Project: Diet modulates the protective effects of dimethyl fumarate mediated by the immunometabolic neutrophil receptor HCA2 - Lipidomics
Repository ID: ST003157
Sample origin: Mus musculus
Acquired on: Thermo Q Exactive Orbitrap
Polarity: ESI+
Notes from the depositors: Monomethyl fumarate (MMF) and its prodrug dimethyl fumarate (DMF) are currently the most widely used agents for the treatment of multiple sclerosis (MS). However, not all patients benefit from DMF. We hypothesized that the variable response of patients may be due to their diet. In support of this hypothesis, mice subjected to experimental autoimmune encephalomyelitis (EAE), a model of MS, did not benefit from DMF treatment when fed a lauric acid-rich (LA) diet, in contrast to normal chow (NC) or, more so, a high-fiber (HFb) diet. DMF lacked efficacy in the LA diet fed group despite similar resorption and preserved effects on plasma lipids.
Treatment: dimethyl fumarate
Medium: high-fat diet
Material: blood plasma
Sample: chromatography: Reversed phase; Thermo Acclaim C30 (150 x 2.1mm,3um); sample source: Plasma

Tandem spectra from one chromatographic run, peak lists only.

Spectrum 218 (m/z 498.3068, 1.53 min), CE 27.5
82.983=33;
91.948=33;
91.953=100;
159.049=30;
197.155=34;
277.179=43;
379.256=31;
496.786=32

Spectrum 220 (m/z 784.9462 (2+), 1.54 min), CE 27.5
118.919=17;
120.627=15;
130.709=17;
133.086=100;
135.566=19;
152.348=20;
164.920=20;
171.499=25;
176.086=21;
177.112=42;
181.544=20;
195.969=24;
232.287=24;
233.009=22;
291.006=29;
302.445=25

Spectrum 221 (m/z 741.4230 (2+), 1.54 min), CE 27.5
110.522=26;
131.846=27;
133.086=100;
348.830=30;
388.119=35;
416.058=29;
569.315=36;
1463.979=39

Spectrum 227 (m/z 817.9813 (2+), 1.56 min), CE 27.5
127.918=16;
133.086=100;
139.867=19;
156.821=18;
165.574=16;
177.113=34;
178.672=19;
249.924=20;
294.887=23;
336.109=26;
371.919=25;
380.726=23;
473.550=28;
673.861=27;
759.312=29;
1596.859=39

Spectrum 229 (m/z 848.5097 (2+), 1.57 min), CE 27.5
129.758=10;
133.086=100;
177.113=21;
241.324=17;
503.890=16;
613.799=17;
813.935=18;
931.082=18

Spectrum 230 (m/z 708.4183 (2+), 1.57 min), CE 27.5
98.778=6;
102.933=5;
106.974=5;
113.059=7;
133.086=100;
137.059=10;
160.560=6;
177.112=17;
180.632=8;
189.943=6;
221.112=9;
265.256=5;
265.666=6;
355.584=6;
384.429=6;
521.447=7

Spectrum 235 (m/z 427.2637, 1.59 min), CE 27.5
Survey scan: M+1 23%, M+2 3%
427.147=1;
427.268=100;
427.390=1

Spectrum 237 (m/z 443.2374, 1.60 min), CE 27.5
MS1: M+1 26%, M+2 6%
91.948=6;
91.953=6;
320.984=5;
443.242=100

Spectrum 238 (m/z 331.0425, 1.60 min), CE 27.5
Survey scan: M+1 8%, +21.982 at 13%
58.078=7;
74.005=9;
91.950=13;
131.066=9;
200.024=11;
217.086=18;
225.054=46;
243.067=60;
261.076=28;
266.081=16;
267.990=9;
269.046=29;
287.056=100;
292.059=11;
305.067=27;
310.070=17;
320.800=12;
331.045=25

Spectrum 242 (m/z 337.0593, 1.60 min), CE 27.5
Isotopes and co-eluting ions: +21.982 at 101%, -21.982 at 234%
51.037=2;
84.908=3;
91.952=9;
132.004=3;
138.053=5;
143.004=3;
147.003=3;
183.931=3;
190.006=3;
203.077=9;
204.025=18;
217.056=4;
221.089=5;
233.052=4;
247.068=6;
279.058=13;
307.116=3;
337.063=100

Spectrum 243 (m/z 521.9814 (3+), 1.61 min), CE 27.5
117.413=43;
126.796=40;
133.085=44;
133.301=56;
145.449=40;
169.513=54;
208.098=54;
232.292=59;
297.035=68;
299.032=60;
305.852=59;
349.376=66;
483.894=70;
498.577=76;
554.987=84;
571.426=83;
776.263=100

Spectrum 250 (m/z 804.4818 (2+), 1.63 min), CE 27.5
117.662=7;
126.793=8;
131.070=10;
133.086=100;
142.479=10;
177.113=25;
191.333=10;
334.957=13;
419.800=14;
514.295=14;
1069.048=17

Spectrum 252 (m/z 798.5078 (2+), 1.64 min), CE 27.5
128.632=17;
133.086=100;
165.985=19;
177.112=26;
205.268=21;
220.369=22;
238.259=22;
272.980=25;
279.234=34;
323.259=26;
540.730=27

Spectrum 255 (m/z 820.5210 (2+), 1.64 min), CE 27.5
131.071=20;
133.086=100;
145.497=17;
177.112=60;
249.195=20;
678.815=28

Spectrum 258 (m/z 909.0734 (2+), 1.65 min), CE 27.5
133.086=100;
148.389=49;
151.188=41;
181.165=45;
182.789=51;
185.166=54;
188.009=46;
199.257=47;
204.689=55;
218.826=57;
238.192=49;
238.220=49;
238.637=59;
256.454=71;
316.363=64;
385.163=65;
413.526=69;
606.383=69;
687.592=69;
889.230=82;
1250.633=90

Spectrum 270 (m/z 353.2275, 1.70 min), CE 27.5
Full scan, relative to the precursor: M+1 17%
74.947=1;
91.952=1;
167.995=1;
265.052=1;
309.038=2;
329.378=1;
353.231=100

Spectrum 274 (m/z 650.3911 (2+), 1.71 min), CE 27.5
90.942=27;
91.951=100;
98.481=26;
111.036=26;
116.771=25;
133.087=72;
223.686=34;
255.193=28;
480.877=31;
907.806=30

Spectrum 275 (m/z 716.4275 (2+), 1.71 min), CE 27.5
133.087=100;
177.114=25;
187.637=15;
192.517=14;
227.683=14;
229.513=14;
439.413=17;
536.460=16;
967.259=15

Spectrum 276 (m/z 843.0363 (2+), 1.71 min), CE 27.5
119.644=44;
133.086=100;
177.020=36;
191.422=41;
234.954=50;
296.693=48;
378.780=50;
395.297=60;
688.120=72;
1121.065=69;
1235.141=68

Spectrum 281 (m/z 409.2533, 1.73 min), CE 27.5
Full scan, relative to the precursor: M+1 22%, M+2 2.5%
91.951=1;
409.257=100

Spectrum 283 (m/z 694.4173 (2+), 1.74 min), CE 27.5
118.569=12;
132.425=15;
133.086=100;
143.588=12;
160.461=13;
169.741=13;
177.113=19;
213.479=12;
240.078=13;
244.733=11;
349.022=16;
779.000=14;
917.157=16;
1114.585=14

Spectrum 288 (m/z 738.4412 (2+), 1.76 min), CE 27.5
112.032=14;
133.086=100;
177.113=20;
183.672=12;
463.025=13;
473.862=15;
548.938=15;
884.772=14;
938.560=16;
1074.981=16;
1406.723=15

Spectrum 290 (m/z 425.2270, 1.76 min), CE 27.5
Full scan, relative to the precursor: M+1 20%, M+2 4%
91.952=18;
110.008=7;
300.342=7;
407.848=7;
425.232=100

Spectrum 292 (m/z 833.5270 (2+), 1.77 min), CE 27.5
129.473=26;
133.086=100;
258.257=36;
264.724=35;
372.431=43;
672.206=46;
684.968=50;
892.260=47;
1093.027=52

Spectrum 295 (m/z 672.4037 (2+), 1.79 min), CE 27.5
133.087=100;
149.570=40;
212.121=38;
215.053=36;
222.933=42;
595.028=46

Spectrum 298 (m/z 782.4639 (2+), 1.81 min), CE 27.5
113.119=12;
133.086=100;
177.112=24;
179.267=14;
191.343=13;
206.102=16;
297.045=17;
306.482=16;
406.270=20;
490.032=17;
558.655=22;
889.362=23

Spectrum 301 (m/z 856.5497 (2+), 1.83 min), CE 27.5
133.086=100;
181.472=24;
213.856=34;
229.771=25;
235.379=27;
243.247=23;
307.264=74;
784.039=39;
1388.007=41

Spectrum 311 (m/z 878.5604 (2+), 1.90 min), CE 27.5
129.371=19;
133.086=90;
133.095=21;
155.070=21;
167.771=17;
177.113=40;
189.864=28;
307.265=100;
399.451=32;
502.732=29;
679.904=30;
1315.014=40;
1449.620=35

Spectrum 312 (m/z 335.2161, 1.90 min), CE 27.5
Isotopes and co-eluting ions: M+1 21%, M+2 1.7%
91.949=1;
91.954=1;
103.970=1;
119.073=1;
333.013=1;
335.220=100

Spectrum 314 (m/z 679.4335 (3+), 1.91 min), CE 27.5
153.351=3;
179.201=3;
221.039=3;
245.512=3;
250.236=3;
309.312=4;
561.032=5;
600.553=5;
679.442=100;
923.307=5;
1191.914=5;
1258.042=5;
1480.782=6;
1665.952=6

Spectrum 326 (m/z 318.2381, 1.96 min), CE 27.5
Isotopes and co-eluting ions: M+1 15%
90.054=3;
91.953=3;
120.965=3;
124.909=3;
146.958=3;
181.986=3;
206.090=3;
296.266=3;
300.233=4;
318.241=100

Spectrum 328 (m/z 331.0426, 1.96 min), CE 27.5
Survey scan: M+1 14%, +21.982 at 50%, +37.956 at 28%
51.054=42;
91.952=100;
133.065=53;
144.084=46;
146.168=50;
243.066=67;
251.960=46;
287.056=82;
319.991=57

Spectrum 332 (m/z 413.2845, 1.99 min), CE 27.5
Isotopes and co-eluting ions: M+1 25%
52.995=1;
71.035=2;
75.949=1;
91.949=2;
353.029=5;
413.289=100

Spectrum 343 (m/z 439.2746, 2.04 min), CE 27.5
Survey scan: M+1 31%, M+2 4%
219.175=100;
221.111=30;
439.279=11

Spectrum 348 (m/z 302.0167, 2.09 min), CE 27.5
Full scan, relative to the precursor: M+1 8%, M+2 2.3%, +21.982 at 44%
51.652=14;
75.363=17;
75.779=19;
76.765=15;
91.952=66;
112.100=100;
214.346=17;
217.029=17;
218.443=17;
219.600=18

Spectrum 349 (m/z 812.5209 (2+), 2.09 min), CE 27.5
113.603=18;
113.634=18;
133.086=100;
147.848=23;
155.195=23;
177.113=27;
192.756=25;
220.462=22;
238.484=25;
325.272=41;
465.022=33;
970.154=35

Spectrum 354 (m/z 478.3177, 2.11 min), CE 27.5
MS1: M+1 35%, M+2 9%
91.953=6;
175.784=3;
288.825=4;
301.049=4;
478.323=100

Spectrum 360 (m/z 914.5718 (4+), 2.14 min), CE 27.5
284.588=34;
309.279=100;
361.377=34;
397.914=40;
404.101=35;
757.872=46;
2446.519=56;
2815.889=53;
2904.946=65

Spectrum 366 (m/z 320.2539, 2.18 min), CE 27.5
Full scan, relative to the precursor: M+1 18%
54.060=2;
91.948=4;
91.954=7;
320.257=100

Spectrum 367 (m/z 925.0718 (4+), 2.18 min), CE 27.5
309.279=100;
322.806=44;
462.211=53;
545.597=57;
691.523=47;
1975.141=72;
2010.024=67;
3452.511=68

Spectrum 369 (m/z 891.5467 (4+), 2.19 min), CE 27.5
309.281=100;
449.635=67;
481.330=59;
508.988=81;
578.515=70;
624.498=60;
945.908=69;
1062.683=66;
1308.546=72;
3063.222=96

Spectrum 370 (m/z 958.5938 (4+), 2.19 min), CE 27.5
282.145=29;
289.318=31;
300.405=32;
309.279=100;
427.317=36;
732.561=50;
1107.487=40;
1156.504=48;
1363.987=54;
1418.274=57;
1545.758=47;
1874.521=45;
2826.977=79

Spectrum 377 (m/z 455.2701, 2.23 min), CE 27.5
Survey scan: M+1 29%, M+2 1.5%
120.081=23;
219.175=100;
237.106=18;
455.274=9

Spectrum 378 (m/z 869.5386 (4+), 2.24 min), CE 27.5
283.176=49;
307.263=100;
309.280=90;
327.201=54;
738.874=63;
801.143=63;
859.713=67;
1724.761=75

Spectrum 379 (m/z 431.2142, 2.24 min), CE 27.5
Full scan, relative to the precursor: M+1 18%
91.953=88;
118.984=21;
146.982=100;
218.042=21;
285.244=41

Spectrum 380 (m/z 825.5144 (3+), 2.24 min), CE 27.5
177.112=100;
243.928=55;
260.953=53;
307.265=91;
309.279=81;
357.869=65;
648.839=71;
836.738=79;
1427.700=94

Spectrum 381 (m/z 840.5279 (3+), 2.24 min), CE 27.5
177.113=57;
184.073=30;
201.964=24;
220.128=23;
252.581=28;
263.533=26;
281.247=37;
307.266=51;
309.280=100;
532.511=30;
1945.690=42

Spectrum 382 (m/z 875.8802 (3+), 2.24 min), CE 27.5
281.249=100;
309.278=73;
326.985=33;
392.312=36;
507.638=42;
658.046=35;
1075.778=38;
1699.535=42;
1744.792=39;
1988.580=45

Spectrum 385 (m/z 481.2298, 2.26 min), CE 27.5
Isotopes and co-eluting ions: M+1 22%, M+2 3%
91.949=24;
91.954=19;
108.095=12;
146.982=84;
163.149=13;
184.074=22;
335.258=14;
362.153=13;
369.817=17;
481.233=100

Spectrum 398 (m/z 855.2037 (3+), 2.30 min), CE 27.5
177.112=80;
256.233=18;
307.264=53;
309.279=100;
415.256=22;
473.126=23;
1276.750=25;
2494.509=32

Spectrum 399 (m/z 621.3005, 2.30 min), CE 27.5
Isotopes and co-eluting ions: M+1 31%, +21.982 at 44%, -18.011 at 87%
89.060=26;
91.949=89;
103.075=26;
154.903=26;
189.163=34;
201.890=27;
202.813=24;
203.181=39;
269.228=100;
287.237=34;
305.838=26;
337.869=33;
361.275=77;
481.869=29;
485.900=29;
502.841=27;
532.047=31
